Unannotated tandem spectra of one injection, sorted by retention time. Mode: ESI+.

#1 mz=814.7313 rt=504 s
Mass, norm. int.
184.073, 0.055
264.269, 0.106
265.272, 0.112
616.632, 0.089
629.551, 0.101
632.634, 0.046
633.638, 0.097
634.641, 0.377
652.659, 0.077
796.692, 1.000

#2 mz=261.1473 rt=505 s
Mass, norm. int.
54.990, 0.089
55.897, 0.090
98.974, 1.000
99.979, 0.382
140.000, 0.427
141.000, 0.286
158.996, 0.588
159.034, 0.480
159.999, 0.228
160.034, 0.356
160.075, 0.076
180.174, 0.121
200.018, 0.170
200.062, 0.170
201.020, 0.043
201.065, 0.384
226.189, 0.181

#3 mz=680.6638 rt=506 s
Mass, norm. int.
59.063, 0.171
264.266, 0.016
439.200, 0.010
495.268, 0.033
551.330, 0.043
604.600, 0.054
607.389, 0.061
663.450, 0.214
680.665, 1.000

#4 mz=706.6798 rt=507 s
Mass, norm. int.
59.063, 0.272
264.268, 0.026
605.606, 0.012
630.617, 0.116
648.629, 0.029
704.428, 0.013
706.680, 1.000

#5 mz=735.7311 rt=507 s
Mass, norm. int.
88.113, 0.318
184.073, 0.018
264.269, 0.043
612.615, 0.015
630.618, 0.259
648.629, 0.112
735.734, 1.000

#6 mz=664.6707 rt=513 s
Mass, norm. int.
59.063, 0.209
264.268, 0.152
278.285, 0.126
440.209, 0.080
495.274, 0.120
496.271, 0.266
549.489, 0.576
551.330, 0.098
552.333, 0.279
607.381, 0.060
608.389, 0.404
628.641, 0.094
629.541, 0.418
646.648, 1.000
647.588, 0.102
647.663, 0.364

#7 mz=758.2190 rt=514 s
Mass, norm. int.
147.065, 0.018
207.032, 0.015
221.083, 0.039
267.000, 0.008
281.052, 0.174
295.103, 0.010
326.967, 0.014
341.018, 0.084
355.070, 0.057
415.037, 0.053
429.088, 0.099
503.107, 0.141
758.223, 1.000

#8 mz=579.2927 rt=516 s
Mass, norm. int.
301.141, 1.000
579.293, 0.174

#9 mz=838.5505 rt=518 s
Mass, norm. int.
653.547, 1.000
761.501, 0.088
773.534, 0.045
779.611, 0.043
838.556, 0.668

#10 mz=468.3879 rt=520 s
Mass, norm. int.
89.059, 0.129
133.087, 0.149
177.111, 0.078
283.177, 0.641
367.217, 0.054
451.356, 0.360
451.451, 0.075
468.390, 1.000

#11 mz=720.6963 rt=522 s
Mass, norm. int.
59.063, 0.090
88.115, 0.016
149.022, 0.026
184.073, 0.103
301.139, 0.018
341.306, 0.028
342.316, 0.056
343.314, 0.050
344.299, 0.019
369.341, 0.016
391.289, 0.013
418.335, 0.026
419.345, 0.025
579.536, 0.235
605.542, 0.292
605.573, 0.088
619.618, 0.034
633.644, 0.016
644.619, 0.013
644.646, 0.022
685.590, 0.074
685.612, 0.040
685.673, 0.014
703.519, 0.047
703.612, 0.185
703.692, 0.024
720.695, 1.000

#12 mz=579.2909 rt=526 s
Mass, norm. int.
301.142, 1.000
579.289, 0.182

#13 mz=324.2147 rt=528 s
Mass, norm. int.
86.101, 0.047
88.114, 0.096
137.098, 0.060
139.009, 0.100
149.022, 1.000
181.071, 0.172
205.082, 0.284
205.093, 0.073
223.104, 0.165
223.116, 0.114
264.016, 0.124
264.138, 0.111
279.157, 0.810
282.172, 0.057
282.185, 0.157
289.154, 0.174
307.195, 0.224
307.286, 0.239

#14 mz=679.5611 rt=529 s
Mass, norm. int.
59.062, 0.010
184.069, 0.007
264.265, 0.005
293.300, 0.007
390.309, 0.010
391.300, 0.007
439.191, 0.007
495.260, 0.015
511.242, 0.068
551.328, 0.026
564.515, 0.036
567.318, 0.038
581.552, 0.006
623.352, 0.015
623.369, 0.016
644.591, 0.013
644.607, 0.010
644.628, 0.006
661.595, 0.011
661.659, 0.086
661.687, 0.014
662.443, 0.007
662.616, 0.026
662.655, 0.005
662.704, 0.007
663.439, 0.029
663.473, 0.015
674.654, 0.007
677.409, 0.007
679.555, 1.000

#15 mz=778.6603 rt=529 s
Mass, norm. int.
221.047, 0.163
237.044, 0.044
387.287, 0.058
392.292, 0.041
461.294, 0.071
473.332, 0.274
593.567, 0.071
713.568, 0.040
725.600, 0.139
743.621, 1.000
761.634, 0.097
761.664, 0.040
778.654, 0.739

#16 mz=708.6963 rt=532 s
Mass, norm. int.
59.063, 0.289
264.268, 0.027
632.631, 0.123
650.644, 0.029
706.447, 0.012
708.696, 1.000

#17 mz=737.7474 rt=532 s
Mass, norm. int.
88.113, 0.412
264.268, 0.054
614.625, 0.024
632.633, 0.316
650.642, 0.125
737.748, 1.000

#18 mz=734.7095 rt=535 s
Mass, norm. int.
59.064, 0.071
101.108, 0.024
184.072, 0.472
387.366, 0.028
435.345, 0.019
549.487, 0.035
609.274, 0.028
614.638, 0.021
615.624, 0.098
632.629, 0.047
633.633, 0.399
635.649, 0.037
674.624, 0.026
674.643, 0.026
699.696, 0.029
717.702, 0.019
734.711, 1.000

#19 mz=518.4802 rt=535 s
Mass, norm. int.
81.072, 0.012
88.114, 0.009
123.118, 0.065
124.127, 0.007
159.064, 0.055
346.188, 0.009
381.297, 0.110
441.315, 0.024
441.343, 0.017
481.940, 0.007
482.443, 0.011
501.345, 0.030
518.480, 1.000

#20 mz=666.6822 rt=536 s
Mass, norm. int.
59.062, 0.086
551.503, 0.327
648.638, 0.045
649.625, 0.025
666.683, 1.000

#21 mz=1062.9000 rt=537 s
Mass, norm. int.
413.265, 0.091
672.624, 1.000

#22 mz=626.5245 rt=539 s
Mass, norm. int.
295.226, 0.050
309.245, 0.069
339.289, 0.231
341.305, 0.166
591.571, 1.000
609.508, 0.091
609.584, 0.442
626.531, 0.537

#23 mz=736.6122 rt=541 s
Mass, norm. int.
102.126, 0.046
179.000, 0.137
184.071, 0.074
431.280, 0.282
447.279, 0.049
551.499, 0.152
611.272, 0.044
683.560, 0.125
701.579, 0.819
701.686, 0.059
719.486, 0.053
719.519, 0.136
719.562, 0.107
719.592, 0.040
719.724, 0.045
736.608, 1.000

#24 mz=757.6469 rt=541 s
Mass, norm. int.
59.065, 0.033
147.070, 0.008
184.074, 0.016
207.039, 0.009
221.087, 0.009
281.053, 0.027
282.278, 0.010
341.015, 0.015
355.081, 0.008
367.234, 0.007
367.248, 0.009
429.092, 0.019
484.397, 0.006
485.376, 0.006
503.104, 0.023
574.491, 0.008
613.882, 0.028
613.904, 0.033
642.571, 0.008
672.642, 0.005
675.650, 0.022
697.473, 0.005
698.496, 0.020
740.547, 0.008
757.649, 1.000

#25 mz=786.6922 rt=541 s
Mass, norm. int.
88.112, 0.073
184.073, 0.141
207.997, 0.024
367.325, 0.006
579.538, 0.038
601.510, 0.047
645.506, 0.008
699.480, 0.016
699.577, 0.006
699.602, 0.006
726.566, 0.010
768.658, 0.006
769.537, 0.019
784.077, 0.006
786.693, 1.000

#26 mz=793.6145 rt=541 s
Mass, norm. int.
102.130, 0.011
184.075, 0.023
197.080, 0.049
233.116, 0.020
235.096, 0.013
237.109, 0.027
263.128, 0.011
337.221, 0.010
339.204, 0.022
355.179, 0.012
355.198, 0.014
407.259, 0.019
465.247, 0.011
507.355, 0.039
601.418, 0.012
606.555, 0.033
607.542, 0.015
607.576, 0.018
608.563, 0.128
651.530, 0.013
652.539, 0.081
706.523, 0.018
706.554, 0.015
729.544, 0.013
729.586, 0.039
735.555, 0.017
735.574, 0.017
735.669, 0.013
758.468, 0.014
758.756, 0.014
761.572, 0.031
761.615, 0.017
763.485, 0.010
775.594, 0.031
776.765, 0.031
793.608, 1.000

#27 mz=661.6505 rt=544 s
Mass, norm. int.
346.336, 0.064
360.351, 0.057
626.609, 1.000
643.612, 0.074

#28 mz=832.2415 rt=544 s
Mass, norm. int.
184.072, 0.012
221.084, 0.041
266.996, 0.012
281.049, 0.058
341.017, 0.023
355.070, 0.212
415.038, 0.027
429.089, 0.043
503.107, 0.035
577.129, 0.010
647.602, 0.009
649.494, 0.010
691.657, 0.093
773.525, 0.009
815.752, 0.009
832.239, 1.000

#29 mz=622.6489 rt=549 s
Mass, norm. int.
264.271, 0.015
268.299, 0.120
286.311, 0.014
338.342, 0.018
354.371, 0.040
604.637, 0.214
605.619, 0.060
622.641, 1.000

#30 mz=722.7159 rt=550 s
Mass, norm. int.
59.063, 0.079
88.113, 0.042
133.087, 0.018
291.234, 0.033
397.283, 0.025
427.397, 0.020
537.508, 0.017
551.326, 0.024
579.359, 0.031
581.519, 0.018
581.543, 0.039
607.383, 0.042
607.560, 0.223
617.622, 0.023
624.487, 0.036
645.652, 0.019
663.446, 0.054
664.645, 0.068
669.636, 0.031
669.675, 0.026
673.642, 0.057
680.598, 0.030
680.625, 0.126
687.663, 0.111
687.697, 0.041
704.663, 0.018
704.691, 0.024
705.491, 0.282
705.537, 0.043
705.582, 0.038
705.639, 0.018
705.664, 0.035
705.700, 0.058
705.728, 0.051
720.312, 0.018
722.713, 1.000

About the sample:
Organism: Mus musculus
Method: QTOF positive mode
Genotype: RAGE knockout
Material: macrophages
Data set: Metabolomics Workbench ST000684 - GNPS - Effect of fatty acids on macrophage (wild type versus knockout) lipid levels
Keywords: Metabolomics Workbench, ST000684, MS analysis
